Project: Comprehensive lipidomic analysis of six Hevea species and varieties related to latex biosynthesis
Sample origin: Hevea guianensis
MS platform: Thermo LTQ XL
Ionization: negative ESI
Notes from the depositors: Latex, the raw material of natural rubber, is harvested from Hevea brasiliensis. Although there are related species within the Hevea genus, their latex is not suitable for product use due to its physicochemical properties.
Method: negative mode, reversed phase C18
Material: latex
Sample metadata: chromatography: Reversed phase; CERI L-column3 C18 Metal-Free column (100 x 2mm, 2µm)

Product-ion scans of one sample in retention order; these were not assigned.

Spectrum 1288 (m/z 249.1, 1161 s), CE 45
mass/charge = 105.0, 106.4, 115.0, 119.2, 121.7, 139.8, 143.8, 157.3, 170.3, 181.4, 195.9, 197.5, 249.1
Abundance = 47, 43, 45, 47, 58, 44, 46, 50, 48, 50, 46, 44, 100

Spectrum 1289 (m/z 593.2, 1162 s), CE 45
mass/charge = 103.8, 172.3, 217.5, 230.0, 248.9, 249.4, 255.7, 309.1, 352.4, 458.2, 467.9, 495.0, 566.5, 593.2
Abundance = 42, 41, 41, 38, 41, 39, 37, 44, 36, 40, 43, 35, 41, 100

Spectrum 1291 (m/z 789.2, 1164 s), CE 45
mass/charge = 103.3, 122.4, 137.6, 152.2, 167.3, 173.1, 254.7, 255.7, 258.0, 292.4, 346.8, 693.0, 758.3, 789.2
Abundance = 21, 25, 25, 22, 31, 23, 23, 27, 26, 22, 23, 22, 22, 100

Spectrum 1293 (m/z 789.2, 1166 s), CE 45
mass/charge = 140.1, 143.7, 147.2, 154.1, 168.4, 198.4, 209.7, 391.3, 477.3, 528.4, 556.1, 644.6, 679.5, 789.2
Abundance = 17, 18, 22, 15, 18, 17, 19, 20, 20, 19, 18, 18, 17, 100

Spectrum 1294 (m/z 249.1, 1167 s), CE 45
mass/charge = 105.6, 111.6, 115.2, 122.9, 153.0, 159.1, 165.0, 206.9
Abundance = 99, 100, 86, 78, 93, 96, 88, 92

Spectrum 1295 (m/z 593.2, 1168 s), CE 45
mass/charge = 104.1, 104.8, 150.3, 213.6, 277.7, 280.0, 305.6, 354.3, 356.4, 427.8, 430.3, 453.4, 593.2
Abundance = 40, 34, 33, 36, 39, 42, 38, 37, 33, 40, 34, 35, 100

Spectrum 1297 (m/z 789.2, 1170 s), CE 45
mass/charge = 108.8, 187.4, 188.7, 191.8, 193.1, 259.8, 270.6, 325.0, 368.8, 436.5, 439.5, 631.7, 640.6, 789.2
Abundance = 20, 20, 18, 18, 21, 16, 18, 20, 19, 19, 20, 17, 17, 100

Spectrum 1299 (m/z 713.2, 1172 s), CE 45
mass/charge = 113.6, 117.1, 158.6, 162.4, 166.8, 172.2, 207.4, 253.3, 279.6, 293.9, 328.7, 561.7, 669.2, 713.2
Abundance = 24, 26, 22, 22, 22, 22, 22, 23, 27, 23, 23, 23, 35, 100

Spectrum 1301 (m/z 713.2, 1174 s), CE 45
mass/charge = 124.0, 169.1, 171.2, 184.7, 207.6, 209.8, 253.1, 273.1, 284.6, 410.7, 638.6, 669.2, 685.4, 713.2
Abundance = 24, 24, 26, 25, 28, 23, 24, 23, 26, 25, 24, 36, 24, 100

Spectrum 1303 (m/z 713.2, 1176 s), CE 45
mass/charge = 110.7, 111.2, 115.8, 123.8, 171.1, 197.6, 205.3, 209.7, 267.2, 303.4, 480.1, 497.9, 669.2, 713.2
Abundance = 24, 26, 33, 26, 32, 27, 26, 29, 26, 26, 28, 31, 41, 100

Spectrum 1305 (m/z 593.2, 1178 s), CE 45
mass/charge = 159.9, 161.8, 181.9, 273.5, 329.6, 361.7, 593.2
Abundance = 26, 28, 31, 26, 26, 29, 100

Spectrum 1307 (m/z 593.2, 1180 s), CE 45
mass/charge = 101.0, 102.5, 103.9, 117.4, 152.0, 161.1, 198.1, 241.9, 259.2, 259.7, 280.0, 420.5, 454.3, 593.2
Abundance = 35, 39, 34, 36, 44, 47, 36, 35, 35, 39, 35, 40, 36, 100

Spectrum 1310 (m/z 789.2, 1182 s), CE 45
mass/charge = 102.3, 119.8, 135.4, 139.0, 176.3, 235.2, 237.1, 299.6, 349.6, 545.7, 559.7, 762.7, 789.2
Abundance = 20, 22, 20, 20, 23, 23, 23, 24, 24, 25, 22, 20, 100

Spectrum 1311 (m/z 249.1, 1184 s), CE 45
mass/charge = 127.2, 146.7, 158.2, 181.1, 194.4, 214.4, 249.1
Abundance = 38, 38, 35, 38, 36, 40, 100

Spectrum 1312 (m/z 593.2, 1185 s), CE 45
mass/charge = 102.4, 111.8, 127.2, 171.2, 182.7, 210.7, 325.6, 325.9, 397.6, 429.9, 593.2
Abundance = 38, 49, 38, 44, 45, 44, 52, 37, 40, 44, 100

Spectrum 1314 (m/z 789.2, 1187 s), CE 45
mass/charge = 106.1, 106.5, 117.0, 127.1, 233.1, 239.9, 258.8, 297.9, 323.1, 426.4, 516.1, 710.8, 778.2, 789.2
Abundance = 19, 19, 17, 18, 20, 17, 18, 17, 18, 18, 17, 17, 22, 100

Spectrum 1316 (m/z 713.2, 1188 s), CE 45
mass/charge = 136.1, 144.6, 156.6, 180.5, 188.8, 210.1, 212.9, 244.1, 293.1, 322.1, 332.6, 660.7, 669.2, 713.2
Abundance = 28, 31, 33, 30, 34, 30, 29, 36, 30, 34, 33, 29, 56, 100

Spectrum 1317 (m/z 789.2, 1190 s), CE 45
mass/charge = 121.8, 136.5, 140.8, 144.1, 199.6, 235.3, 264.2, 340.5, 363.5, 405.1, 434.9, 440.2, 624.6, 789.2
Abundance = 26, 25, 22, 23, 22, 20, 23, 22, 23, 23, 27, 25, 20, 100

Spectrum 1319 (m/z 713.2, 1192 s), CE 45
mass/charge = 109.6, 119.6, 128.3, 158.1, 158.5, 172.2, 223.3, 231.5, 300.8, 434.8, 442.2, 563.7, 669.2, 713.2
Abundance = 61, 61, 54, 58, 56, 64, 63, 60, 54, 57, 56, 63, 88, 100

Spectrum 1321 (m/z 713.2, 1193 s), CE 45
mass/charge = 132.7, 158.8, 202.8, 242.5, 333.7, 348.0, 365.5, 425.6, 632.9, 633.6, 669.2, 682.0, 684.8, 713.2
Abundance = 30, 29, 34, 28, 32, 32, 29, 29, 29, 32, 49, 28, 31, 100

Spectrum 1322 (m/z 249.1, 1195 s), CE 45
mass/charge = 100.3, 108.6, 127.3, 130.7, 138.7, 140.3, 198.0, 242.4
Abundance = 70, 100, 87, 73, 83, 96, 90, 100

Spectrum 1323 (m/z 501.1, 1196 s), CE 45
mass/charge = 105.6, 129.7, 149.1, 177.1, 191.2, 208.5, 209.0, 232.4, 240.3, 358.3, 455.3, 501.1
Abundance = 17, 18, 21, 21, 18, 17, 21, 19, 19, 18, 18, 100

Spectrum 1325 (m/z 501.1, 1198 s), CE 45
mass/charge = 101.4, 122.4, 144.2, 154.3, 168.8, 174.5, 187.0, 209.6, 258.7, 311.0, 367.5, 382.6, 439.8, 501.1
Abundance = 28, 21, 21, 23, 24, 21, 21, 23, 23, 24, 23, 24, 22, 100

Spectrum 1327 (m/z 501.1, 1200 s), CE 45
mass/charge = 110.4, 112.3, 122.4, 146.5, 183.6, 231.9, 239.5, 275.3, 297.3, 377.2, 403.2, 501.1
Abundance = 27, 21, 20, 20, 22, 20, 20, 18, 20, 21, 27, 100

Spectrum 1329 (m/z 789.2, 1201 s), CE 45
mass/charge = 121.8, 125.3, 139.2, 161.5, 241.1, 337.3, 434.5, 498.8, 565.6, 606.5, 694.1, 702.5, 719.0, 789.2
Abundance = 19, 20, 19, 19, 19, 19, 22, 19, 24, 23, 19, 19, 22, 100

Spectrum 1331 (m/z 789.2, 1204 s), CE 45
mass/charge = 102.4, 104.3, 107.0, 113.1, 122.3, 190.9, 245.2, 260.4, 272.5, 295.4, 696.5, 706.0, 789.2
Abundance = 24, 24, 28, 23, 28, 29, 29, 28, 24, 29, 24, 25, 100

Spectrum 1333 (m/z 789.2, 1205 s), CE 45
mass/charge = 102.5, 131.3, 145.3, 148.8, 183.3, 185.9, 267.1, 303.9, 327.7, 371.8, 386.3, 457.0, 737.3, 789.2
Abundance = 15, 15, 16, 15, 17, 16, 16, 17, 16, 19, 18, 16, 17, 100

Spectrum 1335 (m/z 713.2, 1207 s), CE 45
mass/charge = 103.1, 125.0, 136.3, 140.0, 155.0, 215.0, 251.4, 297.1, 356.3, 544.8, 648.6, 669.2, 671.8, 713.2
Abundance = 19, 24, 21, 21, 20, 20, 23, 20, 19, 20, 22, 34, 20, 100

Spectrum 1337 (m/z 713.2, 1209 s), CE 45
mass/charge = 106.0, 115.8, 134.4, 143.1, 162.3, 214.0, 238.4, 288.1, 314.0, 370.7, 396.1, 431.0, 669.2, 713.2
Abundance = 28, 29, 28, 34, 28, 29, 29, 32, 30, 28, 34, 31, 49, 100

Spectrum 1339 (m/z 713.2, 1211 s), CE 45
mass/charge = 101.7, 103.1, 137.6, 202.8, 203.3, 230.9, 337.0, 621.2, 645.9, 669.2, 711.4, 711.5, 713.2
Abundance = 29, 24, 29, 29, 27, 25, 28, 28, 30, 48, 25, 29, 100

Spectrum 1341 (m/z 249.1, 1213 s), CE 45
mass/charge = 111.0, 115.5, 137.5, 150.8, 152.7, 155.1, 222.7, 232.0, 233.1, 236.7, 244.2, 246.2, 247.3
Abundance = 79, 82, 88, 98, 84, 88, 90, 84, 100, 89, 92, 83, 90

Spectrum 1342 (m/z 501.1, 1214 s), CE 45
mass/charge = 100.7, 101.6, 141.6, 164.9, 214.8, 217.4, 245.2, 246.4, 287.6, 501.1
Abundance = 26, 28, 25, 24, 24, 27, 21, 28, 23, 100

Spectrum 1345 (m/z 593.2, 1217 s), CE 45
mass/charge = 110.1, 112.9, 126.8, 164.3, 169.0, 261.8, 310.6, 321.3, 330.3, 386.5, 593.2
Abundance = 35, 31, 38, 32, 29, 35, 37, 35, 42, 33, 100

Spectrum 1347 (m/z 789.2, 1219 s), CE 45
mass/charge = 135.1, 161.6, 166.0, 196.9, 224.3, 231.4, 238.4, 248.9, 334.4, 349.2, 789.2
Abundance = 16, 12, 14, 14, 15, 13, 15, 16, 17, 15, 100

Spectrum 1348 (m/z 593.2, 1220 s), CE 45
mass/charge = 101.0, 101.6, 122.7, 164.3, 185.6, 212.7, 219.9, 265.5, 278.6, 340.0, 345.9, 354.9, 377.2, 593.2
Abundance = 31, 30, 37, 31, 35, 32, 32, 30, 29, 37, 30, 31, 38, 100

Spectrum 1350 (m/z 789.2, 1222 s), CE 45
mass/charge = 111.3, 146.5, 149.2, 154.4, 178.3, 204.4, 214.6, 232.6, 291.6, 350.0, 440.6, 453.9, 480.3, 789.2
Abundance = 14, 16, 15, 14, 15, 19, 15, 16, 16, 13, 15, 13, 14, 100

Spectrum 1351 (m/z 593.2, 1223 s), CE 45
mass/charge = 102.5, 118.4, 123.3, 136.8, 235.6, 251.9, 270.7, 278.8, 365.0, 400.2, 407.0, 408.4, 487.0, 593.2
Abundance = 24, 34, 24, 25, 26, 25, 30, 24, 28, 24, 24, 23, 24, 100

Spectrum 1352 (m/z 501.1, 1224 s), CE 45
mass/charge = 122.0, 152.6, 179.8, 222.8, 228.7, 247.9, 251.1, 260.9, 271.0, 315.0, 388.1, 396.1, 404.4, 501.1
Abundance = 24, 18, 19, 22, 20, 25, 21, 17, 25, 18, 20, 19, 19, 100

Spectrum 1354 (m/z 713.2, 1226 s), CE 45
mass/charge = 101.2, 109.8, 113.7, 121.4, 122.8, 124.0, 125.2, 144.5, 181.0, 196.1, 209.8, 278.1, 574.6, 713.2
Abundance = 32, 29, 30, 31, 27, 30, 28, 33, 31, 28, 31, 31, 29, 100

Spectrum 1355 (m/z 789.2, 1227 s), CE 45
mass/charge = 105.4, 121.1, 121.7, 126.7, 162.9, 178.8, 185.8, 249.6, 261.0, 272.1, 287.9, 551.3, 558.4, 789.2
Abundance = 15, 15, 15, 16, 19, 15, 16, 16, 15, 15, 15, 15, 14, 100

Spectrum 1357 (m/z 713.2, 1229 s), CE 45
mass/charge = 120.1, 149.2, 253.6, 290.2, 365.8, 392.1, 392.6, 394.7, 418.2, 475.5, 537.6, 542.4, 669.2, 713.2
Abundance = 19, 21, 21, 23, 20, 21, 24, 19, 19, 19, 19, 21, 36, 100

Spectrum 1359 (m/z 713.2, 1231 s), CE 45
mass/charge = 122.6, 130.2, 143.8, 175.5, 180.7, 247.1, 332.4, 421.9, 451.7, 479.1, 541.5, 645.6, 669.2, 713.2
Abundance = 25, 31, 31, 28, 28, 29, 33, 27, 33, 30, 36, 25, 37, 100

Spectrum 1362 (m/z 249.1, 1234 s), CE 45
mass/charge = 118.8, 139.3, 148.7, 174.6, 189.9, 192.0, 195.4, 210.6, 230.9, 233.2, 237.4, 241.5
Abundance = 73, 100, 73, 77, 80, 80, 77, 86, 75, 82, 79, 98

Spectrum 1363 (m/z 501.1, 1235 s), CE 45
mass/charge = 116.4, 157.7, 167.2, 183.4, 190.2, 196.9, 245.5, 310.5, 402.4, 436.8, 492.0, 501.1
Abundance = 35, 38, 33, 41, 34, 32, 36, 34, 46, 40, 35, 100

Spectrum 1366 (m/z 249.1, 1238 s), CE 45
mass/charge = 108.6, 109.5, 109.9, 123.3, 131.9, 140.1, 199.7, 217.7, 238.1, 239.4, 249.1
Abundance = 59, 69, 64, 71, 59, 61, 62, 76, 77, 70, 100

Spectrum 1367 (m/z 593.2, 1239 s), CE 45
mass/charge = 121.7, 122.7, 137.6, 192.1, 322.0, 345.1, 348.8, 477.0, 566.6, 579.0, 593.2
Abundance = 64, 50, 47, 49, 56, 48, 53, 48, 46, 48, 100

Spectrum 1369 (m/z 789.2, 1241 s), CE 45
mass/charge = 110.6, 111.6, 126.0, 148.5, 253.7, 311.1, 325.4, 457.2, 574.9, 599.1, 641.7, 658.0, 690.5, 789.2
Abundance = 14, 15, 14, 13, 15, 15, 14, 15, 14, 14, 15, 15, 16, 100

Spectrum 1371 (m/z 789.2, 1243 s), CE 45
mass/charge = 120.7, 121.2, 136.1, 169.5, 232.3, 329.5, 371.4, 413.0, 433.9, 463.1, 778.7, 789.2
Abundance = 16, 17, 17, 16, 18, 18, 18, 16, 21, 19, 16, 100

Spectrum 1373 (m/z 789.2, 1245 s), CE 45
mass/charge = 100.6, 127.1, 346.3, 409.5, 603.5, 648.8, 674.6, 789.2
Abundance = 16, 14, 13, 14, 16, 15, 16, 100

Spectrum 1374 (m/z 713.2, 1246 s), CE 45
mass/charge = 275.1, 278.0, 294.4, 295.6, 539.5, 663.3, 713.2
Abundance = 30, 38, 34, 27, 30, 29, 100

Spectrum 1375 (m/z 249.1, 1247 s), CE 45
mass/charge = 115.7, 126.5, 135.4, 150.1, 168.8, 198.8, 249.1
Abundance = 74, 58, 78, 76, 79, 65, 100

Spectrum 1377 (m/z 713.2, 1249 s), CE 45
mass/charge = 108.5, 109.2, 127.8, 146.8, 164.0, 210.4, 238.9, 278.8, 295.9, 435.2, 443.5, 457.7, 572.4, 713.2
Abundance = 24, 23, 28, 24, 23, 28, 27, 20, 21, 22, 24, 25, 24, 100

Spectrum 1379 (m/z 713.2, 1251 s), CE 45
mass/charge = 108.3, 124.6, 144.4, 177.4, 208.0, 208.4, 210.7, 250.2, 275.6, 303.4, 407.8, 669.2, 707.6, 713.2
Abundance = 32, 33, 38, 27, 28, 31, 29, 28, 30, 33, 34, 61, 29, 100

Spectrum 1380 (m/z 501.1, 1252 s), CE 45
mass/charge = 121.7, 127.3, 139.7, 141.0, 149.8, 151.5, 215.9, 226.2, 344.3, 373.3, 409.8, 414.7, 458.3, 501.1
Abundance = 25, 22, 22, 23, 22, 22, 26, 27, 25, 24, 24, 31, 25, 100

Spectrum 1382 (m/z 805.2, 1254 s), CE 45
mass/charge = 100.1, 113.6, 122.0, 131.7, 167.1, 205.3, 223.0, 263.3, 282.0, 284.7, 621.0, 661.9, 714.8
Abundance = 83, 87, 94, 100, 84, 96, 97, 91, 96, 100, 98, 90, 80

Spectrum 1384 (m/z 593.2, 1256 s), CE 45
mass/charge = 124.2, 135.1, 139.0, 148.0, 153.5, 157.9, 199.5, 200.8, 222.0, 287.5, 313.2, 406.5, 572.2, 593.2
Abundance = 30, 29, 30, 32, 33, 33, 33, 31, 37, 31, 39, 32, 33, 100

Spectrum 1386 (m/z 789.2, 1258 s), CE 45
mass/charge = 104.4, 117.9, 139.6, 155.3, 160.5, 209.6, 261.6, 282.8, 478.7, 553.3, 585.7, 596.2, 660.5, 789.2
Abundance = 14, 13, 14, 16, 14, 17, 14, 15, 13, 13, 12, 13, 13, 100

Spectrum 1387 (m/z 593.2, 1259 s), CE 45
mass/charge = 108.5, 108.5, 131.1, 131.8, 143.9, 186.6, 188.3, 204.0, 240.0, 255.0, 264.1, 273.7, 445.2, 593.2
Abundance = 28, 28, 26, 26, 27, 26, 26, 27, 28, 26, 26, 29, 25, 100

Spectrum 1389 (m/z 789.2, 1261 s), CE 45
mass/charge = 108.6, 122.3, 125.9, 175.8, 185.6, 185.6, 191.8, 201.1, 210.6, 217.2, 454.9, 509.1, 594.0, 789.2
Abundance = 17, 22, 21, 18, 14, 17, 19, 24, 18, 20, 19, 21, 18, 100

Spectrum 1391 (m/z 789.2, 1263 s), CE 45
mass/charge = 109.1, 116.9, 125.4, 208.3, 211.6, 244.7, 308.7, 357.1, 395.3, 492.9, 599.9, 626.4, 776.0, 789.2
Abundance = 18, 17, 19, 18, 20, 18, 20, 22, 22, 27, 17, 21, 16, 100

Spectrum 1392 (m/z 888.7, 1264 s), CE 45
mass/charge = 102.3, 129.8, 156.3, 161.2, 169.0, 169.4, 178.3, 253.1, 273.2, 374.2, 580.9, 738.6, 779.6, 842.7
Abundance = 65, 61, 62, 61, 73, 64, 62, 67, 85, 83, 65, 71, 75, 100

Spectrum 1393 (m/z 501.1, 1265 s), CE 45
mass/charge = 102.5, 106.1, 117.5, 119.4, 140.4, 193.0, 236.5, 240.2, 275.1, 443.1, 501.1
Abundance = 22, 22, 20, 23, 20, 23, 25, 22, 21, 21, 100

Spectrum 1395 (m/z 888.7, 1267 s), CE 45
mass/charge = 105.6, 136.5, 140.0, 148.0, 175.0, 184.8, 274.0, 279.1, 292.1, 544.0, 612.8, 718.6, 805.5, 821.2
Abundance = 93, 78, 82, 88, 83, 82, 90, 74, 74, 93, 78, 74, 100, 85

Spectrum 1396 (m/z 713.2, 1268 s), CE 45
mass/charge = 103.4, 113.3, 120.0, 128.6, 146.8, 201.0, 202.4, 211.5, 268.2, 276.2, 282.0, 672.7, 683.4, 713.2
Abundance = 26, 27, 30, 26, 29, 26, 26, 27, 29, 25, 27, 26, 31, 100

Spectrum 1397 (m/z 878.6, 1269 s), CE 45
mass/charge = 101.9, 111.0, 114.9, 130.5, 165.8, 200.8, 205.2, 217.3, 226.1, 297.7, 377.9, 393.5, 468.5, 494.3
Abundance = 76, 69, 76, 68, 67, 75, 67, 100, 66, 73, 71, 74, 71, 76

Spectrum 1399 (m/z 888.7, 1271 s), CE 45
mass/charge = 118.3, 137.9, 163.2, 163.9, 185.2, 327.3, 330.7, 367.7, 410.9, 448.9, 622.0, 732.1, 752.7, 842.7
Abundance = 79, 91, 88, 88, 85, 75, 84, 86, 91, 93, 87, 81, 76, 100

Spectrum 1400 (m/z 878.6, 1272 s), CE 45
mass/charge = 108.4, 134.6, 135.6, 166.7, 191.4, 232.2, 255.0, 290.7, 295.3, 417.0, 494.9, 600.1, 763.4, 842.7
Abundance = 72, 93, 75, 75, 73, 70, 76, 71, 91, 71, 81, 78, 76, 100

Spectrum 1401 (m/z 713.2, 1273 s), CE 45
mass/charge = 125.7, 133.8, 142.5, 165.2, 216.3, 251.9, 288.5, 318.2, 320.4, 556.6, 643.6, 669.2, 698.7, 713.2
Abundance = 15, 21, 17, 17, 19, 18, 17, 18, 17, 18, 17, 43, 16, 100

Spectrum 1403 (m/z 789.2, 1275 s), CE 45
mass/charge = 103.8, 127.7, 130.0, 209.9, 210.0, 255.4, 260.6, 334.9, 378.8, 395.7, 460.7, 568.7, 697.3, 789.2
Abundance = 14, 17, 14, 15, 15, 14, 14, 14, 18, 17, 16, 15, 14, 100

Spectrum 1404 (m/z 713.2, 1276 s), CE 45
mass/charge = 126.0, 134.8, 140.2, 166.7, 192.9, 282.1, 302.2, 330.7, 356.1, 371.4, 469.4, 535.4, 669.2, 713.2
Abundance = 22, 23, 25, 22, 23, 23, 23, 24, 23, 26, 24, 21, 62, 100

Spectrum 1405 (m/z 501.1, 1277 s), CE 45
mass/charge = 106.2, 116.1, 120.0, 189.8, 239.2, 253.1, 309.0, 501.1
Abundance = 21, 23, 20, 19, 20, 22, 21, 100

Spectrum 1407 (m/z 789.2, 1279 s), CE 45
mass/charge = 128.8, 131.1, 140.1, 173.9, 177.2, 228.3, 252.4, 252.4, 330.1, 661.5, 713.9, 725.6, 789.2
Abundance = 14, 13, 13, 12, 12, 14, 11, 12, 14, 13, 13, 15, 100

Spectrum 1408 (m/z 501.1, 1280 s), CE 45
mass/charge = 116.3, 121.2, 127.0, 135.6, 140.9, 149.1, 162.5, 184.6, 291.3, 301.5, 341.4, 379.7, 382.5, 501.1
Abundance = 21, 21, 25, 23, 19, 25, 22, 21, 22, 21, 21, 22, 24, 100

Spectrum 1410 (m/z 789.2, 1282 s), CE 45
mass/charge = 100.2, 112.4, 126.8, 135.0, 168.0, 188.8, 201.3, 213.1, 226.8, 273.2, 277.7, 517.0, 789.2
Abundance = 15, 17, 12, 17, 13, 15, 13, 15, 17, 14, 12, 14, 100

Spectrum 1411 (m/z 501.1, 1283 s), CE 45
mass/charge = 100.8, 103.0, 103.1, 113.2, 114.2, 130.3, 142.2, 219.1, 240.0, 247.1, 406.7, 453.4, 489.1, 501.1
Abundance = 23, 23, 18, 22, 21, 21, 26, 20, 21, 21, 21, 20, 20, 100

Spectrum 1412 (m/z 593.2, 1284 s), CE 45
mass/charge = 108.3, 110.1, 120.0, 125.9, 207.8, 210.8, 269.6, 341.0, 381.2, 441.2, 547.7, 575.5, 587.1, 593.2
Abundance = 31, 31, 39, 31, 37, 33, 35, 43, 31, 35, 32, 31, 30, 100

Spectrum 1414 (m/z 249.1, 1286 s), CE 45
mass/charge = 117.7, 126.9, 128.2, 130.4, 164.5, 243.3
Abundance = 78, 88, 100, 96, 86, 94

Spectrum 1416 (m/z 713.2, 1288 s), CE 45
mass/charge = 112.2, 131.7, 225.1, 261.7, 272.0, 283.5, 354.5, 395.5, 411.6, 450.2, 525.6, 560.5, 669.2, 713.2
Abundance = 22, 22, 22, 23, 23, 23, 23, 23, 24, 22, 24, 22, 33, 100

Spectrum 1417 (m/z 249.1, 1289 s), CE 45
mass/charge = 108.0, 148.2, 154.2, 223.9
Abundance = 100, 83, 76, 91

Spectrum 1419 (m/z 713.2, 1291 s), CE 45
mass/charge = 119.2, 182.2, 213.7, 265.9, 271.9, 432.7, 435.1, 437.8, 459.5, 602.9, 649.5, 669.2, 670.2, 713.2
Abundance = 29, 28, 31, 28, 36, 30, 28, 30, 31, 33, 34, 57, 40, 100

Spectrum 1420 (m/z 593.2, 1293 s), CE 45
mass/charge = 102.8, 103.7, 112.0, 129.8, 132.2, 139.1, 160.7, 170.3, 177.4, 255.7, 420.0, 464.2, 511.9, 593.2
Abundance = 27, 28, 27, 28, 25, 34, 27, 27, 26, 29, 31, 25, 27, 100

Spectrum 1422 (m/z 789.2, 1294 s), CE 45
mass/charge = 125.3, 130.2, 141.6, 164.8, 167.1, 169.4, 175.9, 346.8, 375.3, 404.6, 471.7, 697.9, 771.2, 789.2
Abundance = 11, 11, 12, 11, 10, 11, 13, 11, 12, 10, 13, 12, 13, 100

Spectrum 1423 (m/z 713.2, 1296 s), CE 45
mass/charge = 144.7, 149.8, 158.8, 196.7, 213.5, 213.5, 225.6, 262.6, 271.2, 383.6, 523.1, 533.0, 669.2, 713.2
Abundance = 17, 17, 18, 17, 16, 19, 16, 16, 18, 18, 18, 16, 23, 100

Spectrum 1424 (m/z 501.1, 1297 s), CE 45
mass/charge = 105.6, 111.5, 112.9, 116.7, 130.4, 152.5, 171.4, 208.2, 210.2, 228.2, 274.8, 370.7, 426.1, 501.1
Abundance = 24, 26, 28, 22, 25, 28, 27, 26, 23, 25, 22, 22, 24, 100

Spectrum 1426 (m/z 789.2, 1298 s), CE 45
mass/charge = 105.8, 113.6, 136.2, 137.5, 152.6, 154.5, 171.7, 248.9, 304.2, 331.5, 362.3, 468.5, 737.0, 789.2
Abundance = 18, 14, 13, 13, 14, 13, 13, 13, 13, 13, 13, 13, 18, 100

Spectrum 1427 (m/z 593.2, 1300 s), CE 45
mass/charge = 107.4, 118.0, 130.9, 154.2, 177.0, 209.5, 223.4, 338.0, 354.9, 381.8, 418.5, 455.0, 573.7, 593.2
Abundance = 23, 28, 23, 23, 23, 23, 28, 24, 23, 26, 31, 28, 23, 100

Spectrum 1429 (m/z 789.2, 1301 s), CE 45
mass/charge = 103.3, 103.7, 108.7, 110.9, 134.8, 227.3, 263.6, 277.4, 334.0, 542.3, 566.6, 567.2, 587.2, 789.2
Abundance = 13, 12, 15, 14, 14, 15, 13, 12, 12, 14, 12, 15, 13, 100

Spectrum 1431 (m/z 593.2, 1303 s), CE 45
mass/charge = 101.3, 110.2, 169.9, 192.0, 196.7, 199.9, 215.2, 230.8, 252.1, 285.3, 321.1, 366.1, 532.6, 593.2
Abundance = 27, 32, 26, 25, 29, 25, 28, 26, 25, 28, 25, 26, 25, 100

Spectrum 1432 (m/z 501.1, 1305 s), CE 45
mass/charge = 105.2, 112.0, 139.4, 141.0, 146.9, 182.8, 194.1, 244.1, 292.9, 350.6, 411.0, 432.7, 444.0, 501.1
Abundance = 25, 26, 27, 27, 25, 25, 25, 27, 25, 29, 26, 25, 24, 100

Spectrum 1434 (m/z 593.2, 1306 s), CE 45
mass/charge = 100.3, 114.5, 134.9, 139.7, 146.5, 163.4, 163.8, 171.5, 213.5, 484.1, 593.2
Abundance = 34, 29, 27, 30, 30, 32, 28, 33, 36, 35, 100

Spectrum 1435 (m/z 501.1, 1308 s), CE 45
mass/charge = 108.2, 109.5, 123.5, 136.8, 142.8, 149.3, 195.3, 224.9, 228.6, 242.3, 288.2, 363.2, 487.6, 501.1
Abundance = 22, 20, 19, 18, 18, 18, 19, 19, 18, 17, 18, 22, 19, 100
